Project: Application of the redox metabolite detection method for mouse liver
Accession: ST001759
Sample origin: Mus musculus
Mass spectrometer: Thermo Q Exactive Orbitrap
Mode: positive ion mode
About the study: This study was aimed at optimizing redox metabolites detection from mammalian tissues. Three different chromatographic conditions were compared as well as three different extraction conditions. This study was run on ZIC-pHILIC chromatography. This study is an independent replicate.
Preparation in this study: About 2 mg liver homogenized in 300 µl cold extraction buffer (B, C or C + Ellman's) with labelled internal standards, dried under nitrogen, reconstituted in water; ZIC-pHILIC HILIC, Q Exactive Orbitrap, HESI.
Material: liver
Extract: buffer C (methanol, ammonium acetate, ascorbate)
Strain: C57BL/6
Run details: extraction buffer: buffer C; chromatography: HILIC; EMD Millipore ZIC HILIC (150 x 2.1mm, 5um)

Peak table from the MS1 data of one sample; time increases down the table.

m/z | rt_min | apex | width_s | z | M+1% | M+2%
207.005 | 10.69 | 8.2e4 | 13 | - | - | -
373.911 | 10.69 | 8.2e4 | 15 | - | - | -
268.103 | 10.69 | 7.0e4 | 33 | - | - | -
263.052 | 10.69 | 6.6e4 | 13 | - | - | -
438.379 | 10.69 | 5.2e4 | 99 | - | - | -
304.248 | 10.69 | 4.4e4 | 63 | - | - | -
338.076 | 10.69 | 4.4e4 | 9 | - | - | -
178.152 | 10.69 | 4.1e4 | 39 | - | - | -
494.938 | 10.69 | 3.9e4 | 13 | - | - | -
240.925 | 10.69 | 3.6e4 | 13 | - | - | -
149.060 | 10.69 | 3.3e4 | 20 | - | - | -
260.011 | 10.69 | 3.1e4 | 22 | - | - | -
190.050 | 10.69 | 3.0e4 | 44 | - | - | -
155.118 | 10.69 | 2.9e4 | 13 | - | - | -
421.322 | 10.69 | 2.8e4 | 9 | - | - | -
293.945 | 10.69 | 2.6e4 | 9 | - | - | -
252.123 | 10.69 | 2.6e4 | 9 | - | - | -
544.457 | 10.73 | 2.8e5 | 180 | - | - | -
631.149 | 10.73 | 2.4e5 | 13 | 1 | 25 | -
653.131 | 10.73 | 7.7e4 | 15 | - | - | -
300.891 | 10.73 | 5.2e4 | 20 | - | - | -
234.185 | 10.73 | 4.7e4 | 208 | - | - | -
225.016 | 10.73 | 4.6e4 | 20 | - | - | -
382.865 | 10.73 | 4.3e4 | 15 | - | - | -
226.159 | 10.73 | 3.7e4 | 9 | - | - | -
600.519 | 10.73 | 3.3e4 | 37 | - | - | -
239.103 | 10.73 | 3.1e4 | 11 | - | - | -
188.129 | 10.73 | 2.9e4 | 11 | - | - | -
208.191 | 10.73 | 2.7e4 | 9 | - | - | -
72.081 | 10.73 | 2.7e4 | 11 | - | - | -
402.840 | 10.73 | 2.5e4 | 9 | - | - | -
185.092 | 10.73 | 2.5e4 | 11 | - | - | -
522.203 | 10.76 | 2.5e5 | 26 | - | - | -
276.155 | 10.76 | 1.5e5 | 15 | - | - | -
178.036 | 10.76 | 3.9e4 | 66 | - | - | -
220.182 | 10.76 | 3.4e4 | 26 | - | - | -
245.057 | 10.76 | 3.2e4 | 9 | - | - | -
253.179 | 10.76 | 3.1e4 | 9 | - | - | -
244.190 | 10.76 | 3.1e4 | 9 | - | - | -
573.059 | 10.76 | 3.0e4 | 9 | - | - | -
290.087 | 10.76 | 2.8e4 | 9 | - | - | -
157.134 | 10.76 | 2.8e4 | 22 | - | - | -
360.996 | 10.76 | 2.5e4 | 15 | - | - | -
261.037 | 10.80 | 1.7e5 | 22 | - | - | -
290.134 | 10.80 | 1.5e5 | 13 | - | - | -
219.134 | 10.80 | 9.1e4 | 15 | - | - | -
210.196 | 10.80 | 3.4e4 | 11 | - | - | -
172.097 | 10.80 | 3.0e4 | 9 | - | - | -
75.094 | 10.80 | 3.0e4 | 9 | - | - | -
570.457 | 10.80 | 2.9e4 | 11 | - | - | -
340.267 | 10.80 | 2.5e4 | 11 | - | - | -
197.154 | 10.80 | 2.4e4 | 9 | - | - | -
140.995 | 10.83 | 1.4e5 | 15 | - | - | -
335.011 | 10.83 | 9.0e4 | 13 | - | - | -
255.026 | 10.83 | 7.8e4 | 15 | - | - | -
139.039 | 10.83 | 6.9e4 | 15 | - | - | -
372.952 | 10.83 | 6.5e4 | 26 | - | - | -
528.162 | 10.83 | 6.4e4 | 26 | - | - | -
432.988 | 10.83 | 5.7e4 | 13 | - | - | -
442.930 | 10.83 | 5.1e4 | 13 | - | - | -
285.200 | 10.83 | 2.6e4 | 9 | - | - | -
233.149 | 10.87 | 2.3e5 | 13 | - | - | -
214.047 | 10.87 | 1.2e5 | 15 | - | - | -
336.105 | 10.87 | 1.2e5 | 18 | - | - | -
290.063 | 10.87 | 6.9e4 | 15 | - | - | -
116.071 | 10.87 | 6.2e4 | 24 | - | - | -
274.975 | 10.87 | 5.1e4 | 26 | - | - | -
191.011 | 10.87 | 3.8e4 | 11 | - | - | -
580.323 | 10.87 | 3.7e4 | 57 | - | - | -
291.047 | 10.87 | 3.7e4 | 11 | - | - | -
268.967 | 10.87 | 3.6e4 | 15 | - | - | -
948.463 | 10.87 | 3.5e4 | 13 | - | - | -
177.091 | 10.87 | 3.2e4 | 9 | - | - | -
391.007 | 10.87 | 3.0e4 | 11 | - | - | -
389.132 | 10.91 | 2.2e5 | 13 | - | - | -
181.008 | 10.91 | 1.8e5 | 26 | - | - | -
205.082 | 10.91 | 1.0e5 | 18 | - | - | -
325.113 | 10.91 | 7.8e4 | 26 | - | - | -
523.207 | 10.91 | 6.3e4 | 28 | - | - | -
469.049 | 10.91 | 6.1e4 | 15 | - | - | -
97.028 | 10.91 | 5.5e4 | 13 | - | - | -
231.011 | 10.91 | 5.1e4 | 22 | - | - | -
449.366 | 10.91 | 4.7e4 | 31 | - | - | -
550.235 | 10.91 | 4.7e4 | 20 | - | - | -
487.165 | 10.91 | 4.7e4 | 24 | - | - | -
151.112 | 10.91 | 4.4e4 | 39 | - | - | -
380.112 | 10.91 | 4.2e4 | 11 | - | - | -
236.029 | 10.91 | 4.2e4 | 11 | - | - | -
394.352 | 10.91 | 3.8e4 | 24 | - | - | -
157.080 | 10.91 | 3.8e4 | 22 | - | - | -
126.022 | 10.91 | 3.6e4 | 9 | - | - | -
262.151 | 10.91 | 3.6e4 | 11 | - | - | -
948.212 | 10.91 | 3.4e4 | 13 | - | - | -
310.095 | 10.91 | 3.2e4 | 11 | - | - | -
252.159 | 10.91 | 3.1e4 | 13 | - | - | -
206.067 | 10.91 | 2.8e4 | 15 | - | - | -
226.159 | 10.91 | 2.7e4 | 9 | - | - | -
229.235 | 10.91 | 2.6e4 | 13 | - | - | -
303.047 | 10.94 | 1.2e5 | 15 | - | - | -
567.062 | 10.94 | 9.3e4 | 15 | - | - | -
529.970 | 10.94 | 8.6e4 | 18 | - | - | -
557.121 | 10.94 | 7.9e4 | 13 | - | - | -
255.101 | 10.94 | 6.2e4 | 11 | - | - | -
343.040 | 10.94 | 5.3e4 | 18 | - | - | -
365.082 | 10.94 | 4.5e4 | 13 | - | - | -
174.992 | 10.94 | 3.7e4 | 39 | - | - | -
429.040 | 10.94 | 3.6e4 | 9 | - | - | -
216.018 | 10.94 | 3.2e4 | 20 | - | - | -
200.165 | 10.94 | 3.2e4 | 138 | - | - | -
115.112 | 10.94 | 2.6e4 | 11 | - | - | -
336.311 | 10.94 | 2.5e4 | 20 | - | - | -
508.003 | 10.98 | 2.7e5 | 20 | 1 | 18 | -
611.026 | 10.98 | 2.3e5 | 15 | 1 | 20 | -
426.991 | 10.98 | 1.6e5 | 15 | - | - | -
284.197 | 10.98 | 1.4e5 | 128 | - | - | -
482.107 | 10.98 | 8.6e4 | 11 | - | - | -
97.029 | 10.98 | 7.7e4 | 13 | - | - | -
291.155 | 10.98 | 7.5e4 | 18 | - | - | -
285.121 | 10.98 | 6.1e4 | 18 | - | - | -
702.985 | 10.98 | 3.5e4 | 11 | - | - | -
177.055 | 10.98 | 3.4e4 | 20 | - | - | -
676.041 | 10.98 | 3.3e4 | 11 | - | - | -
482.997 | 10.98 | 3.2e4 | 15 | - | - | -
139.112 | 10.98 | 3.2e4 | 33 | - | - | -
157.134 | 10.98 | 3.0e4 | 18 | - | - | -
179.064 | 10.98 | 2.8e4 | 28 | - | - | -
325.043 | 10.98 | 2.8e4 | 9 | - | - | -
730.984 | 10.98 | 2.4e4 | 9 | - | - | -
305.134 | 11.02 | 2.6e5 | 9 | - | - | -
654.061 | 11.02 | 2.4e5 | 15 | 1 | 24 | -
304.161 | 11.02 | 9.7e4 | 18 | - | - | -
481.123 | 11.02 | 6.6e4 | 20 | - | - | -
230.096 | 11.02 | 5.4e4 | 15 | - | - | -
809.011 | 11.02 | 4.6e4 | 11 | - | - | -
591.048 | 11.02 | 4.3e4 | 9 | - | - | -
210.061 | 11.02 | 4.0e4 | 11 | - | - | -
605.013 | 11.02 | 3.7e4 | 9 | - | - | -
156.138 | 11.02 | 3.7e4 | 26 | - | - | -
312.167 | 11.02 | 3.6e4 | 35 | - | - | -
480.234 | 11.02 | 3.4e4 | 18 | - | - | -
611.184 | 11.02 | 3.1e4 | 22 | - | - | -
535.265 | 11.02 | 2.8e4 | 9 | - | - | -
211.169 | 11.02 | 2.6e4 | 18 | - | - | -
253.118 | 11.05 | 1.7e5 | 13 | - | - | -
191.066 | 11.05 | 1.1e5 | 18 | - | - | -
153.091 | 11.05 | 5.3e4 | 26 | - | - | -
570.999 | 11.05 | 3.6e4 | 13 | - | - | -
276.119 | 11.09 | 9.0e4 | 13 | - | - | -
319.113 | 11.09 | 7.1e4 | 15 | - | - | -
334.124 | 11.09 | 5.2e4 | 11 | - | - | -
340.268 | 11.09 | 3.9e4 | 20 | - | - | -
256.263 | 11.09 | 3.8e4 | 20 | - | - | -
167.107 | 11.09 | 3.3e4 | 55 | - | - | -
464.025 | 11.09 | 3.2e4 | 15 | - | - | -
421.322 | 11.09 | 3.2e4 | 22 | - | - | -
372.066 | 11.09 | 3.1e4 | 9 | - | - | -
251.047 | 11.09 | 3.0e4 | 20 | - | - | -
225.196 | 11.09 | 2.7e4 | 11 | - | - | -
110.071 | 11.09 | 2.5e4 | 13 | - | - | -
364.136 | 11.09 | 2.4e4 | 13 | - | - | -
561.082 | 11.13 | 1.1e5 | 31 | 1 | 29 | -
506.007 | 11.13 | 8.5e4 | 13 | - | - | -
305.145 | 11.13 | 5.0e4 | 24 | - | - | -
90.091 | 11.13 | 4.9e4 | 114 | - | - | -
616.052 | 11.13 | 4.6e4 | 9 | - | - | -
236.076 | 11.13 | 4.3e4 | 11 | - | - | -
538.084 | 11.13 | 4.0e4 | 11 | - | - | -
684.202 | 11.13 | 3.7e4 | 35 | - | - | -
168.123 | 11.13 | 2.9e4 | 15 | - | - | -
226.081 | 11.13 | 2.7e4 | 24 | - | - | -
166.098 | 11.13 | 2.5e4 | 18 | - | - | -
570.457 | 11.13 | 2.5e4 | 9 | - | - | -
727.123 | 11.16 | 1.9e5 | 13 | 1 | 25 | -
408.029 | 11.16 | 1.5e5 | 13 | - | - | -
442.042 | 11.16 | 9.3e4 | 15 | - | - | -
749.104 | 11.16 | 8.5e4 | 11 | - | - | -
262.050 | 11.16 | 6.4e4 | 35 | - | - | -
402.021 | 11.16 | 6.3e4 | 15 | - | - | -
443.038 | 11.16 | 6.2e4 | 15 | - | - | -
347.167 | 11.16 | 5.2e4 | 15 | - | - | -
290.146 | 11.16 | 4.0e4 | 13 | - | - | -
102.091 | 11.16 | 3.3e4 | 50 | - | - | -
361.366 | 11.16 | 3.1e4 | 13 | - | - | -
172.097 | 11.16 | 2.8e4 | 33 | - | - | -
208.191 | 11.16 | 2.7e4 | 33 | - | - | -
252.123 | 11.16 | 2.6e4 | 9 | - | - | -
82.014 | 11.16 | 2.5e4 | 9 | - | - | -
195.088 | 11.16 | 2.5e4 | 24 | - | - | -
372.545 | 11.20 | 1.7e5 | 15 | - | - | -
624.094 | 11.20 | 1.4e5 | 11 | - | - | -
766.064 | 11.20 | 1.1e5 | 20 | - | - | -
668.059 | 11.20 | 5.9e4 | 9 | - | - | -
375.114 | 11.20 | 5.4e4 | 13 | - | - | -
150.027 | 11.20 | 3.5e4 | 48 | - | - | -
923.136 | 11.20 | 3.2e4 | 11 | - | - | -
167.154 | 11.20 | 2.6e4 | 18 | - | - | -
125.096 | 11.20 | 2.4e4 | 9 | - | - | -
646.077 | 11.24 | 1.3e5 | 11 | - | - | -
360.996 | 11.24 | 6.0e4 | 13 | - | - | -
227.115 | 11.24 | 5.9e4 | 18 | - | - | -
